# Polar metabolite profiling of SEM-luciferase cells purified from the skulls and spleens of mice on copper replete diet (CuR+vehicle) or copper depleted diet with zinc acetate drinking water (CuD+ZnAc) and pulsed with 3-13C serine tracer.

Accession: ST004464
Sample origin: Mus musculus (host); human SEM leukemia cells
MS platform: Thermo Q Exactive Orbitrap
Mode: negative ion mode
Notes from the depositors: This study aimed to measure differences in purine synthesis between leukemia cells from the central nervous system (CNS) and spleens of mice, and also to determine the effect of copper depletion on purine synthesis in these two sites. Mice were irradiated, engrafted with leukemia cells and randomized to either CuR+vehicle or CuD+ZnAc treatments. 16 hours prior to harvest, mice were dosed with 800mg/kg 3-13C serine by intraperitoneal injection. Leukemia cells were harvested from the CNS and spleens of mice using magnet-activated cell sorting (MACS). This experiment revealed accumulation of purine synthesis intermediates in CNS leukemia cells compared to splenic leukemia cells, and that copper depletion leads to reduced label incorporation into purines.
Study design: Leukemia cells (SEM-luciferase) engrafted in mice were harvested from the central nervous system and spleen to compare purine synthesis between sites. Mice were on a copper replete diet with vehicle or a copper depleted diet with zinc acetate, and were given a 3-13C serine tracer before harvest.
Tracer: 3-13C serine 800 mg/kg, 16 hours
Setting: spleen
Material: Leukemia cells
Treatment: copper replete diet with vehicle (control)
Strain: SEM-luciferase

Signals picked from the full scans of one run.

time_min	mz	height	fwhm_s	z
4.48	217.982	2.0e6	17	-
4.50	94.981	3.1e6	24	-
4.50	138.002	2.7e6	35	-
4.50	283.988	2.3e6	13	-
4.50	394.753	2.3e6	10	-
4.52	219.983	2.4e6	22	-
4.52	292.965	1.9e6	22	-
4.54	222.983	2.7e6	14	-
4.54	126.968	2.7e6	22	-
4.54	230.009	1.3e6	10	-
4.56	395.174	2.6e6	13	-
4.56	136.004	2.0e6	10	-
4.58	150.002	2.1e6	23	-
4.58	618.958	1.2e6	10	-
4.60	394.924	2.5e6	55	-
4.60	258.008	2.5e6	7	-
4.60	171.996	1.1e6	13	-
4.62	262.989	2.1e6	10	-
4.64	199.991	1.5e6	9	-
4.64	587.997	1.2e6	7	-
4.64	177.002	1.2e6	7	-
4.66	123.009	2.8e6	18	-
4.66	297.154	1.9e6	16	-
4.67	257.871	3.0e6	28	-
4.67	257.955	1.8e6	15	-
4.67	151.994	1.6e6	8	-
4.67	88.108	8.0e5	7	-
4.69	258.096	2.6e6	30	-
4.71	335.017	1.2e6	11	-
4.73	791.019	2.3e6	42	-
4.75	261.062	1.0e6	9	-
4.75	147.020	8.3e5	12	-
4.77	364.991	1.0e6	18	-
4.77	119.035	7.4e5	8	-
4.79	594.980	2.2e6	26	-
4.79	417.951	1.5e6	16	-
4.79	372.958	1.4e6	55	-
4.81	394.758	2.1e6	52	-
4.81	828.898	1.2e6	12	-
4.81	207.051	9.4e5	6	-
4.83	395.172	1.5e6	9	-
4.83	173.010	1.3e6	15	-
4.85	394.763	1.2e6	10	-
4.85	815.924	1.0e6	15	-
4.87	111.986	1.0e6	12	-
4.89	263.972	1.4e6	7	-
4.92	283.988	1.2e6	10	-
4.92	492.933	1.2e6	30	-
4.92	203.083	1.1e6	18	-
4.94	174.984	1.7e6	13	-
4.94	395.942	1.4e6	10	-
4.94	98.991	1.4e6	18	-
4.94	178.988	1.1e6	12	-
4.96	258.091	2.4e6	25	-
4.96	154.058	1.5e6	24	-
4.96	228.008	1.2e6	29	-
4.96	147.015	7.9e5	10	-
4.98	184.023	1.7e6	24	-
4.98	220.974	1.1e6	14	-
4.98	201.997	1.1e6	25	-
4.98	156.996	8.9e5	14	-
4.98	173.026	8.1e5	9	-
5.00	306.968	2.4e6	37	-
5.00	395.177	2.1e6	13	-
5.00	394.751	1.6e6	9	-
5.00	91.717	1.2e6	31	-
5.00	198.986	1.1e6	13	-
5.02	200.014	1.1e6	18	-
5.02	109.983	8.9e5	15	-
5.02	88.108	7.9e5	34	-
5.04	123.009	1.0e6	6	-
5.04	177.002	6.1e5	9	-
5.06	173.007	9.5e5	15	-
5.06	618.957	7.4e5	10	-
5.08	257.872	2.2e6	14	-
5.08	108.994	7.9e5	14	-
5.10	154.997	1.7e6	18	-
5.10	395.996	1.5e6	8	-
5.10	94.996	7.9e5	13	-
5.12	791.002	1.9e6	38	-
5.12	154.004	1.4e6	9	-
5.12	84.975	1.1e6	13	-
5.12	273.006	1.1e6	21	-
5.12	179.057	7.3e5	23	-
5.12	192.979	7.3e5	12	-
5.14	153.993	2.3e6	9	-
5.14	395.171	1.8e6	8	-
5.14	312.173	1.6e6	7	-
5.14	119.035	9.6e5	15	-
5.14	199.991	7.0e5	10	-
5.14	136.994	6.8e5	20	-
5.15	262.984	1.1e6	5	-
5.15	232.986	1.1e6	15	-
5.17	205.160	8.3e5	15	-
5.21	159.030	1.8e6	19	-
5.21	136.041	1.0e6	142	-
5.21	140.991	9.2e5	12	-
5.21	110.025	7.9e5	16	-
5.23	395.181	2.0e6	16	-
5.23	395.008	1.9e6	30	-
5.23	277.991	1.7e6	31	-
5.23	394.917	1.2e6	28	-
5.23	418.944	9.0e5	28	-
5.23	94.981	8.7e5	32	-
5.23	130.088	7.0e5	26	-
5.23	178.988	6.7e5	17	-
5.25	154.996	1.1e6	8	-
5.25	722.164	9.7e5	5	-
5.25	293.177	7.3e5	5	-
5.25	123.009	7.3e5	20	-
5.25	76.748	4.8e5	7	-
5.27	99.009	2.8e6	7	-
5.27	625.952	7.8e5	21	-
5.27	338.959	7.3e5	10	-
5.27	319.004	7.3e5	31	-
5.29	141.020	2.7e6	17	-
5.29	106.041	1.2e6	10	-
5.31	270.043	8.3e5	55	-
5.31	243.991	5.3e5	8	-
5.33	134.048	1.1e6	130	-
5.33	428.934	9.7e5	13	-
5.35	139.023	6.3e5	9	-
5.35	154.996	5.9e5	15	-
5.35	161.036	5.8e5	14	-
5.37	417.951	1.5e6	24	-
5.37	595.995	1.2e6	19	-
5.39	377.055	2.0e6	19	-
5.39	83.014	1.3e6	12	-
5.39	395.173	1.2e6	8	-
5.39	312.173	1.0e6	7	-
5.39	425.005	6.8e5	19	-
5.39	335.017	6.1e5	16	-
5.39	152.985	5.4e5	33	-
5.41	432.922	6.4e5	13	-
5.41	144.030	6.3e5	16	-
5.41	178.044	6.0e5	9	-
5.43	415.010	1.2e6	19	-
5.43	608.976	1.0e6	17	-
5.44	289.038	1.1e6	7	-
5.44	219.015	7.3e5	22	-
5.44	708.148	7.1e5	13	-
5.44	113.025	3.7e5	5	-
5.46	410.048	7.5e5	17	-
5.46	150.002	3.7e5	16	-
5.48	418.045	7.3e5	10	-
5.48	73.030	4.6e5	26	-
5.48	365.001	4.3e5	14	-
5.50	124.988	9.2e5	14	-
5.50	517.213	8.9e5	31	-
5.50	262.989	5.7e5	14	-
5.50	154.981	5.2e5	16	-
5.50	400.033	4.4e5	14	-
5.50	114.020	4.1e5	17	-
5.50	84.332	3.9e5	29	-
5.50	243.991	3.2e5	14	-
5.52	207.983	3.9e5	7	-
5.52	206.991	3.8e5	8	-
5.52	378.972	3.7e5	7	-
5.52	228.001	2.8e5	7	-
5.54	234.034	1.9e6	24	-
5.54	408.048	1.6e6	17	-
5.54	588.992	8.4e5	35	-
5.54	364.053	7.3e5	23	-
5.54	389.006	4.8e5	9	-
5.54	91.717	4.6e5	20	-
5.54	96.009	3.7e5	20	-
5.54	112.004	3.4e5	28	-
5.56	102.020	2.7e6	23	-
5.56	87.009	2.0e6	31	-
5.56	216.015	1.2e6	23	-
5.56	585.982	4.2e5	27	-
5.56	261.011	3.5e5	8	-
5.58	306.968	7.2e5	15	-
5.58	245.031	4.4e5	9	-
5.58	294.994	4.1e5	24	-
5.58	131.024	3.5e5	17	-
5.60	503.197	7.3e5	28	-
5.60	139.023	2.8e5	17	-
5.60	108.004	2.5e5	19	-
5.62	172.026	1.0e6	22	-
5.62	605.004	5.5e5	21	-
5.62	708.148	5.2e5	12	-
5.62	394.901	4.6e5	12	-
5.62	175.014	4.6e5	12	-
5.62	135.971	4.3e5	83	-
5.64	362.043	4.8e5	13	-
5.64	226.013	3.8e5	26	-
5.64	136.033	3.2e5	6	-
5.66	815.924	4.9e5	28	-
5.66	152.992	3.3e5	15	-
5.68	154.015	2.3e6	46	-
5.68	127.004	1.3e6	37	-
5.68	100.012	4.4e5	23	-
5.68	152.985	3.1e5	8	-
5.72	155.001	1.8e6	7	-
5.72	246.043	4.6e5	14	-
5.72	122.025	4.4e5	15	-
5.72	86.025	2.2e5	15	-
5.72	90.327	1.9e5	12	-
5.74	142.021	2.1e5	19	-
5.75	584.978	1.7e6	38	-
5.75	834.906	6.9e5	40	-
5.75	153.992	6.2e5	9	-
5.75	408.060	3.2e5	17	-
5.77	495.977	3.3e5	13	-
5.79	116.072	3.0e6	8	-
5.79	102.020	1.4e6	54	-
5.79	110.025	8.7e5	93	-
5.79	153.019	2.5e5	7	-
5.81	116.983	8.8e5	23	-
5.81	243.063	3.8e5	48	-
5.81	97.041	1.9e5	20	-
5.83	330.048	1.5e6	7	-
5.83	345.028	3.5e5	5	-
5.83	174.041	3.1e5	23	-
5.83	136.993	1.6e5	7	-
5.85	537.011	2.1e6	16	1
5.85	277.010	1.2e6	29	-
5.85	83.025	7.2e5	82	-
5.85	390.050	3.9e5	15	-
5.85	167.994	2.5e5	8	-
5.85	835.909	2.4e5	6	-
5.85	428.933	2.2e5	7	-
5.85	243.180	1.9e5	13	-
5.85	504.201	1.8e5	8	-
5.85	297.244	1.7e5	7	-
5.85	136.034	1.7e5	8	-
5.85	164.036	1.6e5	17	-
5.85	166.055	1.1e5	10	-
5.87	122.025	3.5e5	6	-
5.87	129.092	2.1e5	12	-
5.87	121.082	1.9e5	12	-
5.89	121.030	9.4e5	99	-
5.89	384.976	6.5e5	20	-
5.89	118.015	1.9e5	13	-
5.89	214.010	1.9e5	8	-
5.91	116.072	2.8e6	15	1
5.91	228.994	1.2e6	14	-
5.91	553.005	6.8e5	20	-
5.91	464.005	5.6e5	9	-
5.91	261.011	4.6e5	23	-
5.91	228.001	2.6e5	15	-
5.91	156.991	1.8e5	8	-
5.91	509.016	1.8e5	5	-
5.91	207.013	1.5e5	6	-
5.91	232.047	1.3e5	6	-
5.93	726.998	2.0e6	15	1
5.93	355.053	1.8e6	8	-
5.93	100.004	1.7e6	17	-
5.93	120.070	1.7e6	7	-
5.93	337.042	1.6e6	10	-
5.93	72.993	1.6e6	89	-
5.93	292.032	1.1e6	12	-
5.93	217.021	1.1e6	22	1
5.93	316.041	1.0e6	27	1
5.93	187.022	4.5e5	13	-
5.93	564.023	2.0e5	8	-
5.93	577.004	1.6e5	8	-
5.95	300.018	7.2e5	21	-
5.95	780.953	5.9e5	16	1
5.95	201.026	4.0e5	14	-
5.95	271.035	2.3e5	13	-
5.95	299.881	2.1e5	8	-
5.95	227.093	1.3e5	7	-
5.95	285.208	1.3e5	9	-
5.97	89.025	2.8e6	10	-
5.97	127.004	1.4e6	7	-
5.97	556.026	1.0e6	24	-
5.97	750.979	2.7e5	5	-
5.97	299.021	2.6e5	20	-
5.97	146.909	2.4e5	15	-
5.99	363.039	2.4e6	15	1
5.99	728.996	1.3e6	10	1
5.99	236.005	1.1e6	15	-
5.99	247.027	8.6e5	12	-
5.99	425.990	8.1e5	10	-
5.99	362.043	5.6e5	16	-
5.99	381.032	5.4e5	38	-
5.99	383.969	3.5e5	14	-
5.99	201.114	3.4e5	20	-
5.99	558.023	2.9e5	9	-
5.99	253.032	2.6e5	6	-
5.99	565.006	2.1e5	7	-
5.99	418.045	2.0e5	8	-
6.01	365.037	3.1e6	14	1
6.01	159.011	2.1e6	9	-
6.01	324.066	1.1e6	20	1
6.01	782.951	7.7e5	10	1
6.01	203.037	7.1e5	12	-
6.01	158.015	5.5e5	9	-
6.01	315.037	4.7e5	15	-
6.01	173.026	3.1e5	10	-
6.01	368.983	3.1e5	10	-
6.01	291.054	2.8e5	14	-
6.01	185.046	1.8e5	6	-
6.03	207.051	1.9e6	51	-
6.03	142.015	1.2e6	14	-
6.03	447.060	7.2e5	12	-
6.03	219.015	7.0e5	35	-
6.03	335.063	6.5e5	16	-
6.03	407.065	4.3e5	10	-
6.03	175.014	4.1e5	16	-
6.03	173.046	3.9e5	47	-
6.03	185.010	3.0e5	9	-
6.03	201.982	2.8e5	12	-
6.03	175.062	2.8e5	10	-
6.03	367.053	2.7e5	25	-
6.03	342.984	2.4e5	8	-
6.03	389.054	2.4e5	9	-
6.03	349.060	2.0e5	8	-
6.05	333.047	2.7e6	14	1
6.05	127.004	2.5e6	15	-
6.05	286.920	2.3e6	59	1
6.05	291.037	1.8e6	19	-
6.05	382.966	1.7e6	20	-
6.05	287.042	1.5e6	14	-
6.05	373.023	1.3e6	9	-
6.05	365.011	1.1e6	12	-
6.05	203.020	8.7e5	13	-
6.05	291.009	7.3e5	14	-
6.05	274.026	5.7e5	12	-
6.05	752.977	5.4e5	10	1
6.05	200.021	4.5e5	19	-
6.05	520.960	3.8e5	9	-
6.05	116.036	3.3e5	52	-
6.05	91.250	3.1e5	12	-
6.05	205.036	2.5e5	8	-
6.05	571.016	2.4e5	7	-
6.05	539.009	2.2e5	9	-
6.05	361.024	2.1e5	7	-
6.06	126.905	2.8e6	15	-
6.06	386.974	1.5e6	13	-
6.06	275.041	1.2e6	25	-
6.06	318.738	3.7e5	6	-
6.06	200.998	2.5e5	21	-
6.06	76.012	2.5e5	9	-
6.08	275.022	1.8e6	12	-
6.08	203.057	9.6e5	17	-
6.08	387.822	9.4e5	14	-
6.08	381.971	8.6e5	13	-
6.08	318.933	7.2e5	13	-
6.08	316.740	7.2e5	7	-
6.08	319.049	7.0e5	14	-
6.08	523.076	5.5e5	12	-
6.08	389.820	5.0e5	15	-
6.08	292.012	4.6e5	12	-
6.08	122.007	4.3e5	12	-
6.08	373.079	3.1e5	17	-
6.08	173.082	2.1e5	14	-
6.08	221.067	1.9e5	12	-
6.10	120.999	2.7e6	14	-
6.10	390.038	2.6e6	15	-
6.10	165.997	2.4e6	12	-
6.10	518.965	2.0e6	13	1
6.10	187.098	1.5e6	15	-
6.10	557.020	1.3e6	13	-
6.10	378.989	9.5e5	15	-
6.10	351.961	5.1e5	13	-
6.10	495.064	3.6e5	9	-
6.10	171.067	3.5e5	32	-
6.10	375.039	3.2e5	8	-
6.10	215.057	2.5e5	23	-
6.12	146.046	1.4e6	14	-
6.12	247.047	9.7e5	18	-
6.12	189.041	7.9e5	15	-
6.12	123.015	6.4e5	13	-
6.12	99.007	4.8e5	28	-
6.12	579.002	4.2e5	13	-
6.12	405.069	3.6e5	13	-
6.12	345.065	3.1e5	12	-
6.12	244.008	3.1e5	10	-
6.12	451.074	2.9e5	18	-
6.12	410.048	2.7e5	9	-
6.12	417.069	2.3e5	14	-
6.12	517.101	2.3e5	9	-
6.12	784.155	1.9e5	7	-
6.14	150.002	2.1e6	8	-
6.14	167.005	2.0e6	9	-
6.14	197.031	1.3e6	7	-
6.14	187.026	9.0e5	14	-
6.14	189.022	8.8e5	9	-
6.14	503.050	7.9e5	13	-
6.14	231.052	7.6e5	29	-
6.14	152.996	7.0e5	13	-
6.14	334.991	4.5e5	13	-
6.14	237.062	3.6e5	34	-
6.14	273.025	3.5e5	9	-
6.14	278.014	3.5e5	10	-
6.14	319.068	3.1e5	9	-
6.14	231.983	2.8e5	49	-
6.14	435.079	2.8e5	51	-
6.14	132.031	2.6e5	22	-
6.14	407.085	1.9e5	13	-
6.16	115.004	3.1e6	15	-
6.16	265.057	2.9e6	15	1
6.16	245.039	2.6e6	90	-
6.16	219.052	2.5e6	14	1
6.16	380.987	2.5e6	24	-
6.16	275.980	1.4e6	32	-
6.16	593.961	1.4e6	14	1
